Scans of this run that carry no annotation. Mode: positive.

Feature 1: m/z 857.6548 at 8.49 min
top (> 50 %) | 301.212
high (15–50 %) | 302.215 857.655
low (≤ 4 %) | 579.439

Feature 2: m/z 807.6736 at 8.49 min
top (> 50 %) | 295.194 313.203 551.435
high (15–50 %) | 296.193 331.214 552.442 569.442
mid (4–15 %) | 301.216 314.206 570.447

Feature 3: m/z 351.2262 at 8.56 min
top (> 50 %) | 351.225
mid (4–15 %) | 191.131 237.162 249.084 253.108 293.181 297.075 313.201 317.744 344.181

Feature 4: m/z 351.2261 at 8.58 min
top (> 50 %) | 351.225
high (15–50 %) | 194.114
mid (4–15 %) | 213.133 239.239 245.114 267.141 310.233 322.255 349.158 349.228

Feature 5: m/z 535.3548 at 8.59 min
top (> 50 %) | 535.357
mid (4–15 %) | 179.141 211.160 221.199 228.144 280.251 295.202 332.003 489.290 533.321

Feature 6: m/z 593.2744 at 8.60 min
top (> 50 %) | 593.276
high (15–50 %) | 533.256
mid (4–15 %) | 173.101 203.839 295.191 460.220 461.239 462.237 534.251 535.260

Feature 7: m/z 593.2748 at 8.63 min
top (> 50 %) | 593.277
high (15–50 %) | 533.254
mid (4–15 %) | 295.195 459.229 460.224 461.231 505.223 534.260 551.440 591.368

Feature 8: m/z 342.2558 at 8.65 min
top (> 50 %) | 342.255
mid (4–15 %) | 301.201
low (≤ 4 %) | 80.901 203.180 254.750 287.218 325.690 331.240 339.662 340.386

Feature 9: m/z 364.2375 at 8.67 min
top (> 50 %) | 364.237
mid (4–15 %) | 118.027 124.090 145.083 157.097 208.002 242.867 270.159 287.842 362.178

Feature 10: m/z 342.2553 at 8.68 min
top (> 50 %) | 342.256
mid (4–15 %) | 126.049 133.142 240.895 301.213
low (≤ 4 %) | 95.083 109.112 117.958 284.264 296.366

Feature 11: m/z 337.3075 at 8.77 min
top (> 50 %) | 337.307
mid (4–15 %) | 294.231 295.191 335.261 335.291
low (≤ 4 %) | 91.055 277.735 286.230 313.203 314.212

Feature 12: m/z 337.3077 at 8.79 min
top (> 50 %) | 337.309
mid (4–15 %) | 169.113 184.171 276.226 285.229 294.230 295.233 303.231 313.206 335.173

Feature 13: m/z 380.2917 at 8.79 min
top (> 50 %) | 380.293
mid (4–15 %) | 95.084 295.197 296.199 301.214 313.192 314.206 331.211 337.314 378.172

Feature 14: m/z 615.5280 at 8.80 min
top (> 50 %) | 301.212
high (15–50 %) | 613.431
mid (4–15 %) | 109.102 121.015 215.179 275.124 279.219 302.210 303.213 360.185

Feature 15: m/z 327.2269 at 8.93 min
top (> 50 %) | 327.228
mid (4–15 %) | 109.102 121.098 149.134 173.020 200.038 247.240 248.241 266.259 296.901

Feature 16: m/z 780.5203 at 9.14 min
top (> 50 %) | 780.524
mid (4–15 %) | 132.988 184.071 200.163 203.063 291.191 466.180 541.348 604.516 777.552

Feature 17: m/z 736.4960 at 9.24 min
top (> 50 %) | 736.497
low (≤ 4 %) | 158.963 174.140 209.158 299.182 376.289 382.293 625.547 659.357 661.413

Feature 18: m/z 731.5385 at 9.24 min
top (> 50 %) | 200.164
high (15–50 %) | 158.139 220.933 325.206 599.477 647.549 714.495 714.533 729.418 731.543

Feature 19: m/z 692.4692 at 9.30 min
top (> 50 %) | 692.468
mid (4–15 %) | 354.225 357.244
low (≤ 4 %) | 208.882 228.177 274.817 285.174 293.147 351.188 409.265

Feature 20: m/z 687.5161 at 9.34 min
top (> 50 %) | 200.162 687.509
high (15–50 %) | 143.078 201.169 414.899 472.954 502.728 671.493 684.408 685.432

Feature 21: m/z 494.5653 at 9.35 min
top (> 50 %) | 494.562
mid (4–15 %) | 242.286 256.256 358.358 363.178 430.290 451.353 479.539 491.387 492.455

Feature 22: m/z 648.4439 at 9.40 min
top (> 50 %) | 648.443
low (≤ 4 %) | 140.010 271.150 286.169 311.924 327.316 329.186 347.067 475.309 528.436

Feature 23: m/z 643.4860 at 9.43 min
top (> 50 %) | 131.085 200.163 498.249 626.470 629.533
high (15–50 %) | 125.116 159.117 266.176 278.890 358.204

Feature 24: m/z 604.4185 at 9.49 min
top (> 50 %) | 604.416
mid (4–15 %) | 143.968 169.038 370.233 452.170 521.768 547.891 562.187 601.409 602.808

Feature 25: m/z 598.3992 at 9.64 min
top (> 50 %) | 598.395
high (15–50 %) | 158.962 347.230 587.413
mid (4–15 %) | 276.933 538.231 563.864 589.446 595.419 595.940

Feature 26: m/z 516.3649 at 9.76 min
top (> 50 %) | 516.364
mid (4–15 %) | 127.137 193.101 239.147 284.172 361.001 404.229 411.951 477.159 488.288

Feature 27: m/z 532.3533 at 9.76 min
top (> 50 %) | 532.356
high (15–50 %) | 530.364
mid (4–15 %) | 111.119 149.141 169.082 274.063 329.232 420.347 465.215 529.372

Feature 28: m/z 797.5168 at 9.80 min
top (> 50 %) | 797.518
mid (4–15 %) | 226.962 252.062 271.124 321.305 435.305 555.995 617.938 794.020 795.557

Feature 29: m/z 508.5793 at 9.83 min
top (> 50 %) | 508.581
high (15–50 %) | 151.123 210.062 234.165 277.158 289.912 397.231 421.237 499.349 506.359

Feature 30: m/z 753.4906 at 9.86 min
top (> 50 %) | 753.488
mid (4–15 %) | 243.941 289.157 454.111 495.566 667.440 684.573 690.454 699.199 749.531

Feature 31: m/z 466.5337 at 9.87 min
top (> 50 %) | 466.534
high (15–50 %) | 242.279
mid (4–15 %) | 141.157 184.883 199.093 270.306 311.138 329.173 423.302 464.218

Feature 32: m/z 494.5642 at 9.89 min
top (> 50 %) | 494.565
mid (4–15 %) | 242.283
low (≤ 4 %) | 98.975 158.964 164.009 173.135 243.290 405.160 452.382 492.924

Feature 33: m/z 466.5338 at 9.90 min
top (> 50 %) | 466.532
mid (4–15 %) | 158.969 163.151 174.981 242.277 243.280 329.245 375.652 377.204 464.291

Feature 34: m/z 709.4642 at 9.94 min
top (> 50 %) | 709.464
mid (4–15 %) | 194.955 226.958 260.177 371.163 423.199 465.230 706.999 707.424 707.590

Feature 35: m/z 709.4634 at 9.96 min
top (> 50 %) | 709.466
mid (4–15 %) | 158.962 188.106 233.058 351.169 433.273 494.560 635.777 641.410 705.433

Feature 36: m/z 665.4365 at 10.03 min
top (> 50 %) | 665.436
high (15–50 %) | 663.467
mid (4–15 %) | 159.119 173.096 254.881 311.292 329.244 363.217 364.231 645.862

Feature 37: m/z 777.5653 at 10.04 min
top (> 50 %) | 777.564
high (15–50 %) | 775.540
mid (4–15 %) | 158.962 226.952 393.282 442.866 495.577 574.838 696.281 772.116

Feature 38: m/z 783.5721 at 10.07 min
top (> 50 %) | 393.297
high (15–50 %) | 394.299 413.266
mid (4–15 %) | 301.141 395.302 414.269

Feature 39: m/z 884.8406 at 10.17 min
top (> 50 %) | 494.564 591.259
high (15–50 %) | 495.572 531.237 549.248 559.235 592.267 608.257 609.268 610.271

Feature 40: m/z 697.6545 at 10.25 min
top (> 50 %) | 360.320 361.322
mid (4–15 %) | 294.723 307.204 312.072 329.260 355.163 360.233 408.298 697.658

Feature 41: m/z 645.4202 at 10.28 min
top (> 50 %) | 369.202
high (15–50 %) | 370.212
mid (4–15 %) | 347.219 349.198 363.216 367.194 371.215 643.389 643.428 643.606

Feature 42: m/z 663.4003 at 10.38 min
top (> 50 %) | 663.403
high (15–50 %) | 511.323 603.381 604.391 661.431
mid (4–15 %) | 177.088 226.950 346.787 369.207 571.339

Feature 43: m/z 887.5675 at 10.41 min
top (> 50 %) | 591.261 609.269 887.564
high (15–50 %) | 503.244 531.235 532.241 549.250 559.233 592.260 593.266

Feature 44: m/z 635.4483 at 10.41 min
top (> 50 %) | 168.077 347.185 379.213
high (15–50 %) | 205.126 208.111 223.095 362.926 380.207 633.419 635.454

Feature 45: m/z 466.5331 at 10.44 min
top (> 50 %) | 466.533
mid (4–15 %) | 109.106 123.114 153.095 190.125 226.952 314.150 349.920 418.756 463.772

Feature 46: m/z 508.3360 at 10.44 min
top (> 50 %) | 146.043 270.276 270.315 284.330 338.196 375.335 432.266 441.300 505.335 506.359

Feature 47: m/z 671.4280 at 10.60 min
top (> 50 %) | 369.204 671.428
high (15–50 %) | 370.205
mid (4–15 %) | 669.496

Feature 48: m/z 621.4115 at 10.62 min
top (> 50 %) | 369.203 621.412
high (15–50 %) | 370.202
mid (4–15 %) | 119.087 252.061 341.207 347.224 348.216 363.216 618.442

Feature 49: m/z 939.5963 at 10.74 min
top (> 50 %) | 939.594
mid (4–15 %) | 149.920 226.953 527.307 672.960 797.532 798.570 803.307 833.901 937.666

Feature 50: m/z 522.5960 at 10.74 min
top (> 50 %) | 522.596
mid (4–15 %) | 127.115 144.987 226.950 270.332 300.106 330.851 445.165 507.418 520.576

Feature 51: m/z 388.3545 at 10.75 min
top (> 50 %) | 388.354
mid (4–15 %) | 181.939 184.898 203.024 225.029 254.990 268.213 299.162 309.221 381.348

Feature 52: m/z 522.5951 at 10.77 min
top (> 50 %) | 522.596
mid (4–15 %) | 234.769 235.190 239.197 267.295 320.874 330.848 468.250 520.577 520.961

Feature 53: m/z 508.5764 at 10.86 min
top (> 50 %) | 508.580
mid (4–15 %) | 77.064 170.877 256.284 256.310 416.905 423.940 440.043 448.909 506.497

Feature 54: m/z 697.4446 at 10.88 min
top (> 50 %) | 369.205 697.446
high (15–50 %) | 226.952 370.205 371.207
mid (4–15 %) | 425.886 587.007 676.604 694.484 695.433

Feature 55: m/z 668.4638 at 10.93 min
top (> 50 %) | 668.467
high (15–50 %) | 158.962 226.950
mid (4–15 %) | 275.939 369.194 385.194 599.864 665.407 665.472 666.571

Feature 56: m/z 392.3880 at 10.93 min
top (> 50 %) | 392.388
mid (4–15 %) | 123.116 130.156 158.960 227.218 253.184 266.230 275.278 363.970 373.121

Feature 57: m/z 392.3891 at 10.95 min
top (> 50 %) | 392.387
mid (4–15 %) | 95.089 109.104 125.008 140.140 184.164 212.211 240.241 326.859 334.743

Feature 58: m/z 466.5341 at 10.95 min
top (> 50 %) | 466.535
mid (4–15 %) | 158.966 160.970 172.115 213.201 311.942 341.410 372.196 392.387 464.334

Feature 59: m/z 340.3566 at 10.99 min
top (> 50 %) | 340.359
mid (4–15 %) | 114.090 126.131 134.007 153.131 192.197 206.873 229.230 269.067 297.968

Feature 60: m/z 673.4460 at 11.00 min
top (> 50 %) | 369.201 673.440
high (15–50 %) | 370.208
mid (4–15 %) | 108.077 226.954 233.170 602.439 671.203 671.419 671.463

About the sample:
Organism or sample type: Cyanobacteria
Acquired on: maXis
This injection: method: maXis instrument
Title: Cyanobacterial collection Plate31
